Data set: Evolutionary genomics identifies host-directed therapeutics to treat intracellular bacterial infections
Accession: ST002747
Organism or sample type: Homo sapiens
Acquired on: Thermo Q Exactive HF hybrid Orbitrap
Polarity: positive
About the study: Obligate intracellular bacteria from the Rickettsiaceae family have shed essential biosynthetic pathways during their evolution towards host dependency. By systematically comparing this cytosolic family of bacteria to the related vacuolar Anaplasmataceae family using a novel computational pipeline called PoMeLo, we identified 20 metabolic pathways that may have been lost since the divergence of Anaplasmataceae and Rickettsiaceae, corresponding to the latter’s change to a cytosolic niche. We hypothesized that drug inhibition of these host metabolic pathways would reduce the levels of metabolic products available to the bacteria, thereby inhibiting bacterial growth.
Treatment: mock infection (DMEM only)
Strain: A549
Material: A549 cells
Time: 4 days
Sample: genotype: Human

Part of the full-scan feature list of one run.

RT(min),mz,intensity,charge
6.30,258.1446,2.5e5,-
6.30,219.1362,8.0e5,-
6.31,138.0428,6.9e5,-
6.31,314.1289,2.8e5,-
6.31,531.2230,2.8e5,-
6.31,202.1226,2.5e5,-
6.32,263.1422,1.3e6,1
6.32,85.0284,8.6e5,-
6.32,214.0998,3.9e5,-
6.33,218.1510,1.2e6,-
6.33,110.0712,8.5e5,-
6.33,218.1484,8.3e5,-
6.33,218.1546,6.4e5,-
6.33,232.1291,5.9e5,-
6.33,218.0781,4.6e5,-
6.33,159.0652,3.4e5,-
6.33,196.1590,2.5e5,-
6.33,575.1243,2.3e5,-
6.34,313.1253,2.1e6,-
6.34,270.1544,8.4e5,1
6.34,453.2816,3.9e5,-
6.34,253.1279,3.8e5,-
6.34,344.1563,3.4e5,-
6.34,270.0849,2.5e5,-
6.34,307.0436,1.4e6,1
6.34,313.1432,1.3e6,1
6.34,283.1763,1.3e6,-
6.34,559.1506,1.0e6,1
6.34,412.2091,1.0e6,1
6.34,123.0553,8.3e5,-
6.34,177.0868,8.1e5,-
6.34,300.1300,4.9e5,-
6.34,327.1407,4.8e5,-
6.34,195.1572,4.1e5,-
6.34,112.0505,4.0e5,-
6.34,67.2708,3.1e5,-
6.34,197.1286,2.4e5,-
6.34,169.0607,2.3e5,-
6.35,215.0483,1.8e6,-
6.35,162.0760,3.5e5,-
6.35,196.1791,2.4e5,-
6.36,100.0757,2.2e6,-
6.36,77.0390,2.5e5,-
6.37,90.0550,1.7e6,-
6.37,234.1447,4.1e5,-
6.38,74.0964,1.5e6,1
6.38,328.2228,4.8e5,1
6.38,546.2817,3.1e5,1
6.38,185.0920,2.7e5,-
6.38,204.0978,2.7e5,-
6.39,241.0584,5.4e5,1
6.39,216.0956,2.8e5,-
6.39,225.0845,2.6e6,1
6.39,297.1266,1.3e6,1
6.39,132.1019,1.0e6,-
6.39,304.1655,6.5e5,1
6.39,247.1400,3.0e5,-
6.39,592.2939,2.7e5,1
6.39,427.1797,2.3e5,-
6.40,187.0535,1.9e6,1
6.40,90.0550,1.8e6,-
6.40,114.0550,1.0e6,1
6.40,420.1372,7.7e5,1
6.40,328.0043,3.2e5,-
6.41,276.1803,2.7e5,-
6.42,106.0863,1.3e6,-
6.42,112.1121,7.1e5,-
6.42,522.2825,3.5e5,1
6.43,316.2229,1.5e6,1
6.43,191.1026,9.8e5,-
6.43,362.2082,2.7e5,1
6.43,548.2968,2.3e5,-
6.43,471.3541,2.3e5,-
6.45,640.3453,1.6e6,1
6.45,623.3189,1.1e6,1
6.45,363.2892,6.1e5,1
6.45,605.3085,2.5e5,1
6.46,100.0757,2.1e6,-
6.46,291.1007,8.5e5,-
6.46,114.0662,8.3e5,-
6.46,221.1131,4.9e5,-
6.46,147.0763,4.6e5,-
6.46,176.0376,3.5e5,-
6.46,337.1423,3.4e5,-
6.46,512.3341,3.1e5,1
6.46,603.3531,2.8e5,1
6.46,196.1612,2.4e5,-
6.46,191.0485,2.3e5,-
6.47,496.2669,2.1e6,1
6.47,74.0964,1.5e6,-
6.47,141.1134,1.1e6,1
6.47,638.3297,8.9e5,1
6.47,86.0600,7.3e5,-
6.47,104.0818,5.5e5,-
6.47,104.0706,3.1e5,-
6.47,244.1291,2.8e5,-
6.47,103.0866,2.8e5,-
6.47,309.1377,2.7e5,-
6.47,245.1859,2.4e5,-
6.48,61.0398,1.0e6,-
6.48,621.3030,5.6e5,1
6.48,361.2736,2.9e5,1
6.48,303.1060,4.7e5,-
6.48,122.0811,4.1e5,-
6.49,74.0964,1.6e6,-
6.49,164.1281,8.2e5,1
6.49,167.0814,6.3e5,1
6.49,174.0386,5.6e5,-
6.49,92.0369,4.7e5,-
6.49,153.0539,4.1e5,-
6.49,331.1975,3.1e5,-
6.49,339.2892,2.8e5,1
6.49,245.0591,2.5e5,-
6.49,614.3298,2.5e5,1
6.49,196.0940,2.4e5,-
6.50,214.1016,4.1e5,-
6.50,118.0862,1.7e6,-
6.50,382.2196,1.6e6,1
6.50,498.2828,1.4e6,1
6.50,499.2514,3.5e5,1
6.50,433.2654,3.2e5,-
6.50,60.0445,2.6e5,-
6.50,196.1802,2.5e5,-
6.51,132.1019,1.2e6,-
6.51,123.0552,7.2e5,1
6.51,232.1676,4.0e5,-
6.51,461.3332,3.8e5,1
6.51,145.1335,3.5e5,-
6.52,304.1654,1.5e6,1
6.52,509.3352,2.8e5,-
6.52,626.3869,2.7e5,1
6.52,831.4965,2.4e5,1
6.52,404.2139,2.6e5,-
6.52,341.3049,2.3e5,-
6.53,618.3612,2.6e6,1
6.53,583.3241,2.4e6,1
6.53,332.1815,3.9e5,1
6.53,77.0390,2.6e5,-
6.53,456.2815,2.5e5,-
6.53,375.2236,2.3e5,-
6.53,136.0617,2.3e5,-
6.54,316.2229,4.1e5,1
6.54,703.5745,2.4e5,1
6.55,229.0640,2.8e5,-
6.55,599.3189,1.3e6,1
6.55,616.3453,8.4e5,1
6.55,581.3084,5.6e5,1
6.55,259.1287,3.0e5,-
6.56,100.0757,1.9e6,-
6.56,132.1019,9.9e5,-
6.56,173.0921,2.8e5,-
6.56,277.1030,2.8e5,-
6.57,214.0773,4.4e5,-
6.57,215.0484,1.7e6,1
6.57,263.1423,1.0e6,1
6.57,214.0800,5.0e5,-
6.57,77.0391,2.5e5,-
6.58,274.1648,2.3e5,-
6.59,329.1494,1.1e6,1
6.59,573.3034,8.4e5,1
6.59,577.3638,5.9e5,2
6.59,555.2926,3.7e5,1
6.59,292.1025,3.7e5,-
6.59,590.3297,2.4e5,1
6.59,74.0964,1.2e6,-
6.59,146.1175,1.1e6,1
6.59,274.0920,2.5e5,-
6.62,93.0738,5.2e5,-
6.64,295.1650,3.8e5,1
6.64,495.2382,3.0e5,1
6.66,129.1022,4.8e5,1
6.67,461.2540,3.3e5,1
6.69,100.0757,1.4e6,-
6.69,72.0808,3.5e5,-
6.69,554.0571,3.7e5,-
6.70,499.0568,3.5e5,-
6.71,501.0539,2.7e5,-
6.72,100.0757,1.3e6,-
6.72,444.0565,3.5e5,1
6.72,179.0406,2.4e5,-
6.73,717.0609,2.1e6,1
6.73,709.0727,2.1e6,1
6.73,265.1117,2.0e6,1
6.73,446.0536,4.3e5,1
6.73,552.0601,4.2e5,-
6.73,553.0588,4.1e5,-
6.73,338.0500,4.1e5,-
6.73,144.0655,3.2e5,-
6.73,497.0599,3.2e5,-
6.73,340.0472,3.1e5,-
6.73,551.0615,2.9e5,-
6.73,721.0550,2.8e5,-
6.73,177.0434,2.5e5,-
6.74,707.0756,4.9e5,-
6.74,122.0713,3.8e5,1
6.74,131.1179,1.2e6,1
6.74,132.0880,4.3e5,-
6.76,665.3060,2.5e5,1
6.77,74.0964,4.8e5,-
6.77,249.1266,2.3e5,-
6.78,118.0651,2.5e6,-
6.80,128.1308,3.6e5,-
6.81,188.0705,1.6e6,1
6.81,112.1121,3.0e5,-
6.82,192.0956,8.2e5,-
6.82,209.1221,5.4e5,-
6.82,193.1023,3.6e5,-
6.82,128.1309,7.8e5,-
6.83,79.9897,8.9e5,-
6.83,61.0398,3.8e5,-
6.85,120.0808,2.3e6,1
6.85,118.0651,1.9e6,-
6.85,194.1175,3.2e5,-
6.86,252.0454,1.3e6,1
6.86,128.1310,1.0e6,1
6.86,750.9311,5.2e5,1
6.86,173.1301,3.4e5,-
6.86,779.8486,3.1e5,-
6.87,116.8908,1.2e6,-
6.87,752.9282,1.1e6,1
6.87,186.8282,8.0e5,-
6.87,758.9195,6.7e5,1
6.87,188.8254,6.5e5,-
6.87,773.8576,5.0e5,1
6.87,262.7579,3.1e5,-
6.87,260.7607,2.4e5,-
6.87,122.9245,2.3e5,-
6.87,754.9253,1.4e6,1
6.87,775.8547,5.6e5,1
6.88,79.9897,7.7e5,1
6.90,731.9989,1.8e6,1
6.90,733.9960,2.2e6,1
6.90,118.0651,1.6e6,-
6.90,737.9901,1.1e6,1
6.90,730.0019,9.5e5,-
6.90,572.9892,2.3e5,-
6.90,728.0046,2.3e5,-
6.91,562.5248,2.5e5,-
6.91,563.5235,2.3e5,-
6.93,158.1176,1.2e6,1
6.93,719.0578,8.0e5,-
6.93,86.0964,6.8e5,-
6.93,714.0647,4.1e5,-
6.93,446.0535,3.8e5,1
6.93,338.0500,3.4e5,-
6.93,712.0676,3.3e5,-
6.93,340.0471,2.9e5,-
6.93,552.0601,2.9e5,-
6.93,501.0537,2.7e5,-
6.93,721.0553,2.6e5,-
6.93,716.0617,2.5e5,-
6.93,554.0570,2.3e5,-
6.94,553.0588,2.4e5,-
6.95,184.9329,4.3e5,-
6.95,244.0928,3.8e5,-
6.95,112.0505,3.2e5,1
6.96,106.0865,8.8e5,-
6.97,72.0808,3.6e5,1
6.97,186.9299,2.6e5,-
6.98,172.9563,1.7e6,1
6.98,141.9585,1.1e6,-
6.98,214.1016,2.9e5,-
6.98,166.0723,2.4e5,-
6.98,295.1652,2.3e5,-
6.99,213.9827,4.6e5,-
7.00,113.9637,3.6e5,-
7.00,113.1073,7.9e5,-
7.00,114.8927,6.1e5,-
7.00,184.9855,6.0e5,-
7.00,162.0760,3.8e5,-
7.00,139.9879,3.7e5,-
7.00,314.6981,3.1e5,-
7.00,97.9688,3.1e5,-
7.00,263.0242,3.0e5,-
7.00,159.9691,3.0e5,-
7.00,186.9808,2.8e5,-
7.00,333.8863,2.5e5,-
7.01,112.8957,1.9e6,-
7.01,141.9586,1.5e6,1
7.01,252.0451,6.6e5,-
7.01,79.9897,5.9e5,-
7.01,83.0604,5.8e5,-
7.01,205.8626,2.9e5,-
7.02,100.0757,1.6e6,-
7.02,312.7009,2.6e5,-
7.02,138.9953,8.5e5,-
7.02,204.9449,4.4e5,-
7.02,203.3058,4.4e5,-
7.02,180.9896,4.2e5,-
7.02,149.0232,3.8e5,-
7.02,238.7683,2.9e5,-
7.02,199.1807,2.8e5,-
7.02,224.0119,2.8e5,-
7.03,242.0789,1.0e6,-
7.03,195.1572,3.7e5,-
7.03,102.0916,3.0e5,-
7.03,181.9883,2.6e5,-
7.03,100.1124,2.4e5,-
7.04,145.0495,3.0e5,-
7.04,388.6304,2.7e5,-
7.04,192.1381,2.4e5,-
7.04,205.1207,2.1e6,-
7.04,206.1356,1.2e6,-
7.04,196.1589,2.3e5,-
7.06,258.1083,3.5e5,-
7.06,240.7655,2.8e5,-
7.06,104.1070,2.8e5,-
7.06,196.1799,2.4e5,-
7.07,146.9803,2.3e6,-
7.07,74.0964,1.3e6,-
7.07,243.1704,5.5e5,-
7.08,186.0691,4.5e5,-
7.08,92.0369,4.1e5,-
7.08,106.0863,1.7e6,1
7.08,102.1277,6.2e5,-
7.08,119.0815,5.2e5,-
7.08,224.2006,2.6e5,-
7.09,428.2044,2.7e5,-
7.09,145.9855,2.6e5,-
7.10,77.0390,2.3e5,-
7.10,214.0800,2.6e5,-
7.13,186.1125,2.1e6,1
7.13,100.0757,1.4e6,-
7.13,141.1135,3.2e5,-
7.15,217.1660,3.9e5,-
7.16,148.0968,2.3e6,-
7.16,144.0655,4.5e5,-
7.16,142.5791,2.5e5,-
7.17,353.1917,1.7e6,1
7.17,130.0863,1.3e6,-
7.17,186.0760,1.1e6,1
7.17,263.0244,7.6e5,-
7.17,69.0700,6.0e5,-
7.17,72.0808,4.8e5,-
7.17,241.1119,3.5e5,-
7.17,265.0215,2.4e5,-
7.18,118.4476,5.2e5,-
7.18,117.7263,4.9e5,-
7.19,158.0403,2.6e5,-
7.19,232.0267,2.3e5,-
7.19,152.0567,1.5e6,-
7.19,61.0398,5.4e5,-
7.19,233.1124,4.3e5,-
7.20,235.1651,1.6e6,-
7.20,176.1393,1.3e6,-
7.20,322.0547,1.2e6,-
7.20,130.1590,3.9e5,-
7.20,74.0601,3.3e5,-
7.20,135.1016,2.8e5,-
7.21,74.0965,1.5e6,-
7.21,115.0866,9.2e5,-
7.21,140.0682,4.7e5,-
7.21,70.0652,3.2e5,-
7.21,314.1466,2.7e5,-
7.21,162.1237,2.5e5,-
7.21,249.1266,2.4e6,1
7.21,479.2612,1.8e6,1
7.21,107.0703,2.5e5,-
7.21,91.0543,2.4e5,-
7.21,281.1495,2.4e5,-
7.22,114.0662,1.1e6,-
7.22,149.0233,4.3e5,-
7.22,198.1764,2.8e5,-
7.23,283.1499,4.7e5,1
7.23,119.0924,3.9e5,-
7.23,273.0909,2.9e5,-
7.24,313.1432,1.1e6,-
7.24,144.1019,8.7e5,-
7.24,327.0080,4.1e5,-
7.24,96.0444,2.3e5,-
7.24,90.0550,2.7e5,-
7.25,214.1007,3.2e5,-
7.26,74.0965,1.5e6,-
7.26,237.1233,1.2e6,1
7.26,306.1116,4.1e5,-
7.26,163.0535,2.9e5,-
7.26,175.0536,2.8e5,-
7.26,158.1003,2.3e5,-
7.27,182.0560,4.2e5,-
7.27,469.2006,2.9e5,-
7.27,88.1121,2.3e5,-
7.28,62.0603,1.8e6,-
7.28,314.0087,5.7e5,1
7.28,117.1022,4.0e5,-
7.28,61.0398,3.8e5,-
7.28,419.2321,2.2e6,1
7.29,206.1023,1.4e6,1
7.29,182.1023,4.1e5,-
7.29,203.0315,3.5e5,-
7.30,122.0811,4.5e5,-
7.30,89.0709,9.7e5,-
7.31,100.0757,1.5e6,-
7.31,401.2506,5.7e5,1
7.31,187.0577,3.0e5,-
7.33,74.0965,1.4e6,-
7.33,89.0710,1.0e6,1
7.33,106.0863,9.5e5,-
7.35,88.0757,9.4e5,-
7.36,114.0662,2.0e6,-
7.36,241.1546,1.8e6,1
